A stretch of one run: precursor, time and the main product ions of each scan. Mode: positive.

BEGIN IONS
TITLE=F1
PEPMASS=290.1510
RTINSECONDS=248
107.091 5
133.030 5
136.063 100
137.059 15
137.067 4
145.104 5
146.062 7
163.110 4
175.112 5
183.060 3
209.969 6
226.168 4
228.144 9
229.131 31
246.173 10
251.045 6
253.301 3
257.165 26
258.172 17
259.170 4
261.087 4
263.071 8
265.083 4
271.169 5
272.165 5
273.189 4
274.196 4
275.201 4
END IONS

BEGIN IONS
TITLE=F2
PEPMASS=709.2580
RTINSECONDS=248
113.059 30
161.132 22
165.061 30
177.056 26
199.039 38
231.064 21
259.003 34
292.165 21
321.107 37
328.178 53
353.109 33
361.091 21
363.012 22
384.246 29
403.102 19
406.112 21
417.173 20
422.154 27
426.370 21
463.123 100
470.200 19
498.176 20
545.055 21
547.104 21
608.117 19
615.141 21
624.202 30
690.332 41
END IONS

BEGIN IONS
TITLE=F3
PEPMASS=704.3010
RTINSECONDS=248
109.028 8
137.061 28
145.027 14
147.043 12
177.055 100
177.121 8
199.146 9
233.035 8
263.047 30
287.192 18
319.094 12
339.105 13
353.213 16
359.036 10
381.104 9
381.119 8
409.659 10
459.282 9
460.289 8
491.235 22
494.533 22
510.194 12
529.236 22
535.181 21
544.462 19
635.333 8
676.225 14
683.342 27
END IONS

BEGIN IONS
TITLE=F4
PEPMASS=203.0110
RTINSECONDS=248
81.073 43
91.056 22
120.973 38
122.978 33
143.050 36
143.083 48
144.057 36
146.034 30
147.045 37
147.111 29
161.077 24
161.130 25
161.141 48
162.001 89
163.039 46
164.061 26
171.035 44
171.111 29
175.050 33
175.076 32
179.038 38
186.056 100
189.117 23
189.129 23
192.038 35
END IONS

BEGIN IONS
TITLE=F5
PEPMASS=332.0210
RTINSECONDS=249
91.054 49
135.114 62
145.012 62
211.107 35
269.193 55
271.059 47
271.094 58
272.094 85
273.150 58
276.054 39
277.091 37
289.219 48
290.201 100
291.070 36
293.031 37
293.074 35
294.040 35
295.053 45
295.113 62
299.087 49
300.079 37
300.109 36
303.066 93
315.198 43
316.090 94
316.200 69
317.029 38
317.162 56
END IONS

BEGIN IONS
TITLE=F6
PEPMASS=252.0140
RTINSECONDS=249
91.054 44
105.074 39
107.084 96
136.044 49
147.030 41
148.004 37
158.962 47
171.114 34
189.124 40
192.988 37
193.067 33
194.067 62
197.046 41
197.104 100
199.122 35
210.056 70
225.095 67
226.059 39
227.121 57
234.125 40
236.084 43
237.052 96
237.101 47
239.094 40
END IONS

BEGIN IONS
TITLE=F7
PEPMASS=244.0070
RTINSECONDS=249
170.061 80
171.061 18
171.078 7
186.052 8
188.051 6
188.071 6
189.116 10
191.162 6
195.223 6
198.054 100
199.059 22
201.043 16
214.046 6
215.060 60
216.065 89
217.069 16
226.056 10
227.043 7
227.270 7
229.037 12
END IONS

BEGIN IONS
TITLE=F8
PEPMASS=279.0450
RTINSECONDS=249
149.099 6
197.978 5
201.045 100
202.053 7
237.040 6
239.087 5
261.165 9
262.184 5
END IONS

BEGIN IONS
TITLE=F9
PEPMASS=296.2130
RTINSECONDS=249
114.130 7
152.043 6
158.974 5
171.101 9
185.063 10
187.074 7
216.954 10
216.970 6
239.066 5
240.091 17
254.103 8
255.079 5
255.112 25
256.123 5
257.109 7
258.069 5
261.210 6
262.046 6
265.086 14
269.073 6
270.116 8
278.248 100
279.128 13
279.250 21
280.259 6
281.089 6
284.265 6
296.209 15
END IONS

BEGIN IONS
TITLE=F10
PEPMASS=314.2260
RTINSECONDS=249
105.067 3
121.066 3
147.046 2
177.128 2
178.097 2
180.073 3
185.144 2
240.088 5
254.131 3
255.100 2
255.114 3
273.086 3
278.248 13
279.226 2
279.249 4
283.093 3
296.259 100
297.129 4
297.262 16
298.077 2
298.265 2
300.064 2
END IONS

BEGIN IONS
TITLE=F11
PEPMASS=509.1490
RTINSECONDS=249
96.095 2
107.047 3
137.064 9
145.031 4
177.053 7
243.082 2
247.088 2
271.119 3
284.094 3
320.128 3
323.092 3
340.057 3
355.081 100
356.084 23
367.086 5
393.822 2
413.110 2
457.263 2
471.053 2
491.135 25
492.136 8
493.140 2
509.147 23
END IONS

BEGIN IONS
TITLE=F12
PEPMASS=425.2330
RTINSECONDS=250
177.060 19
227.123 22
228.070 23
255.092 19
273.175 30
285.091 21
326.010 22
326.137 25
340.111 27
345.164 44
348.130 19
351.128 22
351.180 21
353.188 50
353.203 33
365.186 20
369.106 20
369.183 38
383.017 20
383.143 30
383.173 100
384.167 31
385.136 36
385.194 20
386.053 19
397.120 20
409.251 19
411.213 30
END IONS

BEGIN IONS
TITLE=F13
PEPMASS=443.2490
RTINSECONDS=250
97.061 17
125.099 26
177.058 22
195.031 30
237.053 47
269.073 21
291.193 22
323.091 25
327.106 16
328.094 17
351.076 19
353.190 43
369.102 17
386.052 28
399.149 20
401.134 32
401.155 92
402.147 27
403.129 25
403.161 100
404.147 22
405.157 23
406.134 17
409.217 17
409.279 25
412.073 21
425.248 21
425.266 18
END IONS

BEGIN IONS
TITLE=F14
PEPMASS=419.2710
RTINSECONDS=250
123.057 60
152.050 41
181.049 34
241.134 30
250.156 36
266.048 46
267.057 29
272.181 36
308.196 34
324.221 39
332.951 34
338.230 52
354.173 32
357.083 31
361.155 29
363.127 73
371.183 29
377.132 53
380.126 68
380.152 43
381.128 100
382.137 62
383.170 49
400.251 51
401.167 57
401.249 48
404.259 41
419.266 79
END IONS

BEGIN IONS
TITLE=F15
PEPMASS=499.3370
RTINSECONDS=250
102.093 32
116.106 20
133.023 37
137.063 28
145.027 75
177.054 63
184.171 33
203.071 16
251.079 16
265.077 16
274.779 19
279.129 16
289.305 18
308.123 20
308.138 16
325.116 18
325.153 42
335.230 19
338.179 31
338.215 18
376.196 18
429.183 52
431.457 26
481.227 30
483.256 33
484.292 20
485.163 22
499.334 100
END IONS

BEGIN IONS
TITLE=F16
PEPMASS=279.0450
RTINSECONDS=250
105.079 7
175.023 10
193.031 10
201.047 100
201.989 7
202.044 19
209.109 7
219.059 7
222.078 16
223.078 6
233.075 8
234.836 9
235.085 7
237.023 7
237.064 9
238.046 6
238.071 6
239.086 16
241.056 7
246.075 6
251.086 12
263.079 14
264.067 6
264.095 6
END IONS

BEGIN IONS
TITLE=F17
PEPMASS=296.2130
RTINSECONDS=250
101.017 4
143.052 4
149.063 4
195.062 4
210.097 4
212.098 6
213.109 4
215.084 9
216.958 8
227.119 21
235.039 3
239.065 6
239.088 5
240.086 23
240.097 11
255.113 57
256.116 8
257.041 5
257.062 4
257.097 100
258.104 4
265.083 12
269.138 5
278.248 38
278.262 8
279.249 15
280.260 5
285.074 11
END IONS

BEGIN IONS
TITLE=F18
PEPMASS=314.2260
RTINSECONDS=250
123.120 5
133.066 4
135.118 3
173.068 5
215.063 3
227.118 5
253.086 3
254.080 9
255.117 17
256.111 6
269.126 5
273.085 4
273.104 6
274.154 7
275.076 15
275.092 6
276.087 4
277.087 6
278.249 7
283.027 4
296.260 100
297.071 5
297.122 25
297.260 13
299.093 4
314.228 7
END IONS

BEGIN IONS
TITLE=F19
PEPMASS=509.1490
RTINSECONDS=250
81.067 14
95.051 14
121.067 17
161.062 18
166.060 15
201.133 19
208.017 24
208.045 15
231.105 21
297.120 16
318.180 15
337.141 15
337.194 21
339.089 15
340.110 14
342.137 33
354.082 24
355.080 100
360.062 19
360.129 53
360.150 33
375.187 22
385.816 14
451.211 17
466.272 16
474.130 17
490.348 13
491.140 88
END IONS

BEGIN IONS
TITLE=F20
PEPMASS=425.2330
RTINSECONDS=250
193.083 6
215.083 7
225.085 7
229.101 100
230.106 23
241.052 12
257.222 6
263.140 7
301.161 5
322.038 7
323.038 8
324.179 15
341.189 9
341.980 6
351.158 10
351.179 12
365.192 10
369.184 26
370.024 7
383.162 5
383.199 77
384.208 29
385.156 6
385.192 15
387.198 7
407.215 6
408.229 10
409.186 6
END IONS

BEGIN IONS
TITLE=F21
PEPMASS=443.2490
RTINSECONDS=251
124.072 26
136.066 56
241.056 23
253.091 23
282.088 34
298.097 25
323.093 22
328.091 100
329.094 45
342.030 21
345.097 21
360.102 42
362.039 22
382.126 28
382.148 28
383.107 25
397.207 43
401.143 73
401.170 24
402.158 65
403.170 59
404.150 23
405.154 33
405.175 32
427.249 25
428.245 22
429.243 24
431.110 25
END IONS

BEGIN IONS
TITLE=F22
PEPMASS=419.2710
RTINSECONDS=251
91.057 20
123.056 100
202.106 23
216.119 38
237.042 18
249.127 38
256.125 19
267.074 24
291.030 16
295.117 20
311.211 60
311.713 25
324.218 15
326.111 16
335.026 18
336.978 15
338.231 98
363.125 25
371.141 16
377.184 16
379.078 37
379.107 17
381.052 30
381.137 46
401.117 24
403.130 14
403.215 23
404.246 34
END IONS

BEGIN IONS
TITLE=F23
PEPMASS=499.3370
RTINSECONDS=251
109.105 32
116.107 46
140.140 40
145.029 38
147.047 35
170.989 30
177.055 32
184.172 20
209.008 24
233.072 20
251.271 20
273.125 22
292.068 25
295.110 20
306.082 23
307.098 30
309.112 66
312.007 24
417.226 21
436.124 32
440.167 36
453.211 20
458.131 100
461.102 41
480.277 22
482.152 27
482.376 45
499.334 61
END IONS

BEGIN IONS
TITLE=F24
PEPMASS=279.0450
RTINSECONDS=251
117.075 5
147.028 11
175.023 12
193.032 8
193.929 6
194.031 5
201.046 100
202.048 25
204.116 6
221.117 5
222.084 5
223.082 10
237.024 17
239.086 18
241.052 25
241.066 5
242.050 5
252.127 7
261.116 5
262.185 5
263.076 16
264.067 6
END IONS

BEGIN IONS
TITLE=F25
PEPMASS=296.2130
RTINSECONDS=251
124.071 3
133.100 3
210.092 3
211.074 2
213.108 3
216.977 3
227.118 32
228.121 4
237.073 3
237.096 2
239.088 6
240.090 3
241.135 2
253.090 3
255.112 50
256.005 3
256.104 3
256.119 5
257.096 100
258.097 16
264.072 3
265.080 3
267.098 3
268.093 3
269.112 3
269.129 6
278.250 4
285.073 3
END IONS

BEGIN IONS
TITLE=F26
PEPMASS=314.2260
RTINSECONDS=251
105.073 6
137.062 9
154.122 5
159.053 5
165.058 11
167.072 7
185.100 6
190.980 5
226.116 6
227.116 40
228.122 7
232.015 5
255.113 81
256.109 16
269.125 30
270.143 5
275.091 8
278.242 10
278.255 6
279.223 6
284.089 6
295.114 5
296.258 100
297.124 89
297.154 6
297.252 8
297.267 14
298.123 20
END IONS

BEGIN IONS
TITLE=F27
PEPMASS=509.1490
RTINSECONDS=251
121.060 30
121.069 30
177.033 34
181.108 36
184.073 100
229.094 43
240.085 33
253.085 30
289.055 39
319.129 43
355.078 53
358.175 31
360.137 97
360.155 88
367.086 32
399.209 34
408.148 36
410.294 30
467.249 33
467.327 39
470.149 31
481.140 45
491.144 58
492.236 33
492.305 34
492.413 31
493.271 36
494.259 46
END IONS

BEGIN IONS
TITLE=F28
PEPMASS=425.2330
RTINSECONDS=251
81.073 39
131.084 20
149.094 30
160.053 19
165.019 17
177.005 28
229.101 77
230.023 48
241.053 23
257.161 24
262.016 19
291.076 32
298.164 21
314.230 19
337.320 21
339.106 19
345.161 54
365.131 30
383.147 24
383.174 100
383.211 49
384.192 20
388.168 17
389.192 20
391.153 37
409.267 34
END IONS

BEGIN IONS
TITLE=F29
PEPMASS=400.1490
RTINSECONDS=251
191.072 15
218.033 18
225.039 34
246.020 16
249.076 15
307.041 17
307.094 20
322.078 14
325.055 20
325.072 15
340.088 61
341.103 15
345.158 14
355.111 31
356.114 18
359.227 16
361.052 15
361.193 14
367.109 21
368.078 22
368.132 14
370.138 22
381.139 15
382.073 14
382.142 100
382.239 28
383.145 78
400.152 46
END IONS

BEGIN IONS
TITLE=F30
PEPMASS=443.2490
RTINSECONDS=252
136.058 21
136.068 16
175.077 14
177.055 14
189.032 16
213.024 18
225.032 22
309.074 26
327.082 28
328.090 66
329.093 48
340.092 15
345.127 14
351.091 39
368.088 15
383.125 25
383.151 14
383.231 17
385.146 15
385.162 14
397.149 16
401.151 100
402.137 35
403.148 25
424.149 16
428.298 24
443.248 41
END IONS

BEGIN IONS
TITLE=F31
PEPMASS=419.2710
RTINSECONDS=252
71.087 34
109.068 40
123.058 100
124.078 38
145.098 45
147.115 45
158.068 34
161.077 57
167.073 85
168.071 42
181.061 32
184.028 32
201.122 33
216.120 33
229.147 62
250.023 50
293.079 48
295.090 48
335.027 44
338.230 93
343.100 49
348.144 33
362.161 38
363.123 48
365.194 31
403.351 42
404.236 43
405.223 47
END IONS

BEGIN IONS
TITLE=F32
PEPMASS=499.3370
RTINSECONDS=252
121.071 24
145.030 68
147.041 34
157.132 40
177.053 100
193.033 37
193.116 25
238.092 27
317.213 47
334.106 39
363.208 35
366.377 27
377.149 29
381.184 44
383.168 70
392.091 30
429.020 36
436.278 36
442.165 26
443.121 29
466.251 24
470.153 29
480.261 38
481.277 54
END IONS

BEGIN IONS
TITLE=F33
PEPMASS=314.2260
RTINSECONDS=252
105.073 22
123.115 11
132.045 12
134.059 13
137.058 24
165.056 69
191.076 22
193.047 12
202.148 27
227.117 30
247.099 31
255.109 33
269.131 20
272.093 11
272.110 10
273.105 15
275.071 26
277.098 19
278.250 28
286.108 25
296.260 100
297.073 23
297.123 28
297.180 28
297.269 63
299.052 14
299.116 14
299.203 11
END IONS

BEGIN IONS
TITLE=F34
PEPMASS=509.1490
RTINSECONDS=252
109.025 42
121.085 42
142.028 64
165.982 46
199.019 46
202.067 67
247.096 46
321.133 74
341.779 50
360.158 81
367.077 43
370.178 49
387.182 44
389.133 39
406.130 40
421.033 73
427.045 100
461.085 57
463.163 48
469.053 46
471.339 50
474.248 41
477.183 41
479.045 44
481.116 58
491.171 55
494.102 39
494.240 75
END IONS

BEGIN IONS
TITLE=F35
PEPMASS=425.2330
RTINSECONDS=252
135.085 17
185.109 29
221.041 13
241.069 17
246.134 13
262.070 23
269.095 14
284.184 13
297.104 19
324.215 69
325.220 27
327.230 13
342.157 15
345.153 16
345.171 39
347.173 20
352.194 19
365.159 17
366.114 23
367.155 20
383.173 100
383.200 16
385.157 40
387.120 17
387.138 14
387.171 36
387.190 43
409.264 26
END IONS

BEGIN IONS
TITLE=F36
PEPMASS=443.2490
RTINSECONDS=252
249.068 22
253.057 21
254.091 25
271.040 27
291.192 20
311.090 20
316.085 20
327.065 25
328.088 21
336.058 25
349.104 25
350.078 30
351.079 24
356.130 21
365.143 25
367.148 26
368.087 57
369.087 44
383.123 22
398.131 21
401.147 100
403.136 30
403.153 36
403.172 61
403.192 58
404.168 30
405.182 29
424.151 25
END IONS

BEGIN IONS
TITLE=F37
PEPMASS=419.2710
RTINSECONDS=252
79.057 22
93.071 15
123.057 100
149.098 15
157.098 15
177.052 22
237.110 19
261.219 16
295.120 17
322.007 20
333.140 22
337.054 19
338.223 21
340.973 17
341.242 17
341.306 22
341.354 15
349.168 19
363.247 29
375.177 22
377.226 18
378.052 20
378.152 23
379.111 16
379.130 39
381.140 69
400.130 36
405.247 14
END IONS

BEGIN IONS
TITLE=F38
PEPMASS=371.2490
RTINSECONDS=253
107.088 21
109.102 24
137.062 19
147.116 21
151.039 29
161.131 22
165.127 26
173.093 32
173.132 20
175.144 19
242.090 35
243.208 30
259.096 17
261.219 91
267.001 19
279.218 27
279.234 100
280.250 20
292.096 17
331.131 22
333.135 18
333.164 38
337.191 17
352.174 22
353.180 16
353.268 26
354.272 16
355.072 25
END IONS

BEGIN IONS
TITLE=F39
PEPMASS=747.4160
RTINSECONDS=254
173.057 19
188.027 9
200.120 8
233.156 12
241.108 8
257.094 8
259.110 9
290.071 11
308.093 8
315.135 9
369.014 9
383.134 8
401.146 9
425.219 8
448.874 9
470.064 15
481.090 13
500.177 8
530.129 13
575.228 100
576.238 19
577.230 11
599.121 16
617.146 9
618.143 12
664.215 13
691.942 14
707.139 12
END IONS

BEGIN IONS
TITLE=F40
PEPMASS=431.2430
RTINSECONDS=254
123.080 19
133.094 24
160.077 18
177.047 15
199.163 26
217.132 17
234.000 23
239.088 16
272.162 20
297.149 15
298.163 72
303.173 16
303.258 25
312.180 33
313.179 32
321.192 17
338.198 18
339.213 100
340.214 20
349.155 18
349.190 16
372.172 25
384.133 21
391.143 20
391.220 21
393.295 16
398.241 15
400.126 17
END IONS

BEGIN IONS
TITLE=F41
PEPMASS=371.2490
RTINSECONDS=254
131.083 48
137.057 34
184.171 67
191.103 33
229.055 34
237.116 33
259.022 38
259.061 78
279.231 48
281.197 31
291.121 42
327.119 100
329.175 47
331.161 61
333.117 37
333.165 85
333.190 78
343.041 48
353.094 42
355.124 60
355.200 29
356.173 31
357.173 33
359.094 36
END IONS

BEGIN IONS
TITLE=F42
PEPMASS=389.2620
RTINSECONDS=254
121.101 16
161.059 14
177.133 20
187.150 11
201.015 11
237.077 25
244.055 22
276.073 12
287.150 12
291.063 14
291.184 12
303.118 15
303.151 14
304.145 11
311.015 14
321.166 13
331.147 15
333.163 13
347.131 41
348.142 14
349.151 87
351.156 25
351.176 100
352.031 11
352.074 12
353.082 16
371.178 13
375.197 24
END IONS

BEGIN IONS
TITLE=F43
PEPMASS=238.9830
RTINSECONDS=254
105.035 39
120.044 23
137.055 20
143.115 26
159.994 34
168.054 25
171.112 19
178.005 22
178.971 34
179.070 21
189.109 29
195.112 19
197.083 30
198.045 22
198.074 33
198.979 42
199.045 31
199.068 38
200.087 100
201.055 24
201.090 46
202.002 28
208.049 26
211.075 43
224.016 28
225.061 45
227.064 20
END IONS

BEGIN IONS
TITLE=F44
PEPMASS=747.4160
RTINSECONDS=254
177.053 33
250.173 22
269.097 42
272.102 16
273.091 32
309.087 25
323.174 40
341.123 29
354.027 18
357.107 39
357.128 17
365.105 17
377.131 18
384.248 30
385.177 100
401.111 27
413.090 19
413.184 17
437.084 53
441.207 25
493.193 25
511.203 16
519.517 21
529.121 27
575.213 22
575.242 28
641.291 17
747.412 28
END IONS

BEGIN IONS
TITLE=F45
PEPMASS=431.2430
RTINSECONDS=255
169.121 38
201.064 43
213.115 36
214.094 51
257.087 50
275.195 52
286.117 41
289.040 38
298.158 40
299.161 39
330.137 33
349.054 32
349.136 100
370.182 51
372.171 36
380.110 36
384.160 49
384.191 98
391.061 36
393.293 58
395.259 79
399.115 71
399.152 68
399.238 56
412.156 45
412.268 68
413.122 32
416.173 37
END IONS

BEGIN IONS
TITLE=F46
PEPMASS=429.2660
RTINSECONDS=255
199.120 12
206.056 62
228.117 19
239.950 13
272.204 13
275.086 15
283.154 15
309.106 23
309.174 36
311.143 25
319.188 12
335.394 12
339.213 19
340.217 28
347.131 13
349.143 16
350.151 12
353.179 21
371.121 12
371.186 22
383.173 100
383.196 14
385.183 13
396.220 20
397.123 15
400.156 15
412.144 17
413.161 17
END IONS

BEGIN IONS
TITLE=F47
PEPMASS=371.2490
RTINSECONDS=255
67.056 32
83.049 23
97.100 34
109.104 49
145.106 27
219.010 23
237.086 32
241.054 32
277.137 46
294.122 25
307.098 24
321.107 23
325.116 33
331.006 26
331.133 74
331.157 28
333.166 100
334.170 22
353.193 25
354.256 33
355.166 28
355.198 33
371.247 46
END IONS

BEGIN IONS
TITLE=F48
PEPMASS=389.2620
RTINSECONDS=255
107.088 6
163.115 7
188.121 7
222.109 8
227.126 5
240.031 6
243.028 12
247.139 6
248.088 5
258.099 8
300.161 5
302.062 7
307.137 5
311.179 6
319.135 6
329.180 7
333.160 8
337.204 12
347.128 12
349.146 100
350.144 24
350.162 9
351.175 69
352.174 6
354.063 5
357.201 6
373.238 5
375.208 10
END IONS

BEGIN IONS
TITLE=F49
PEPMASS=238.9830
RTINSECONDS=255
124.933 23
158.026 23
180.054 100
180.971 24
181.064 29
183.930 28
195.150 32
196.081 34
197.041 51
197.074 52
197.930 42
197.944 26
198.073 24
199.016 38
199.057 28
200.023 32
201.042 24
209.056 39
211.080 42
213.113 25
221.136 26
222.112 38
225.078 41
226.064 40
226.090 30
234.011 24
END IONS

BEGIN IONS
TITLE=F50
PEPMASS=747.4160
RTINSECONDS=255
177.059 14
213.071 10
257.098 15
269.095 14
285.094 18
291.062 8
309.091 10
310.089 9
323.178 43
324.186 15
339.098 17
341.120 25
357.110 18
376.215 14
381.119 9
385.178 100
386.182 27
387.204 13
435.142 11
441.208 18
489.117 8
491.309 8
493.185 8
493.211 9
511.199 10
575.243 18
586.512 10
621.291 10
END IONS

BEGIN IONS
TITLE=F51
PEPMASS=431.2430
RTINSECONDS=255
136.061 44
173.013 19
177.134 22
206.055 60
227.036 28
227.128 17
229.144 18
254.081 17
267.068 29
268.068 22
312.146 21
339.209 30
342.942 19
349.139 56
349.154 41
350.160 30
353.179 100
367.159 17
371.188 81
372.190 20
375.214 18
393.291 19
396.197 18
407.184 19
412.151 51
415.233 25
417.162 18
431.240 41
END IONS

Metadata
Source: Lecanicillium psalliotae
Instrument: Xevo TQ MS
Medium: oats
Strain: H35
Dataset: L psaliote H35 pure compared on three substrates
